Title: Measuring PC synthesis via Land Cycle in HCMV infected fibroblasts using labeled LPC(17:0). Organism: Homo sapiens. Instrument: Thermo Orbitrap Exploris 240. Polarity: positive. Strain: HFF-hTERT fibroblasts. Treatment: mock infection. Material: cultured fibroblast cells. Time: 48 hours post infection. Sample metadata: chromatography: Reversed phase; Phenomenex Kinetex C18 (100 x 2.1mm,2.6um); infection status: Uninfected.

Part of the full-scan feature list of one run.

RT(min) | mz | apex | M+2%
9.43 | 546.359 | 9.6e4 | -
9.43 | 690.570 | 9.5e4 | -
9.43 | 1296.172 | 9.5e4 | -
9.43 | 1024.750 | 9.2e4 | -
9.43 | 451.361 | 8.5e4 | -
9.43 | 405.210 | 7.3e4 | -
9.43 | 380.352 | 7.1e4 | -
9.43 | 881.717 | 7.0e4 | -
9.43 | 209.201 | 6.0e4 | -
9.43 | 529.414 | 5.8e4 | -
9.43 | 800.523 | 5.8e4 | -
9.43 | 399.338 | 5.0e4 | -
9.44 | 686.610 | 6.0e5 | -
9.44 | 783.534 | 5.1e5 | -
9.44 | 709.529 | 3.2e5 | -
9.44 | 713.548 | 1.6e5 | -
9.44 | 783.725 | 1.6e5 | -
9.44 | 812.752 | 1.4e5 | -
9.44 | 531.271 | 1.2e5 | -
9.44 | 1187.997 | 1.1e5 | -
9.44 | 1216.029 | 9.7e4 | -
9.44 | 1005.736 | 8.6e4 | -
9.44 | 410.347 | 7.4e4 | -
9.45 | 872.710 | 3.2e5 | -
9.45 | 777.516 | 3.0e5 | -
9.45 | 691.565 | 2.8e5 | -
9.45 | 685.617 | 2.4e5 | -
9.45 | 630.479 | 1.2e5 | -
9.45 | 688.200 | 1.1e5 | -
9.45 | 913.491 | 9.9e4 | -
9.45 | 572.489 | 9.4e4 | -
9.45 | 570.456 | 8.6e4 | -
9.45 | 828.729 | 8.1e4 | -
9.45 | 854.699 | 7.7e4 | -
9.45 | 755.596 | 7.6e4 | -
9.45 | 516.332 | 7.0e4 | -
9.45 | 371.101 | 6.6e4 | -
9.45 | 601.486 | 5.7e4 | -
9.46 | 846.292 | 3.9e5 | -
9.46 | 898.726 | 2.4e5 | -
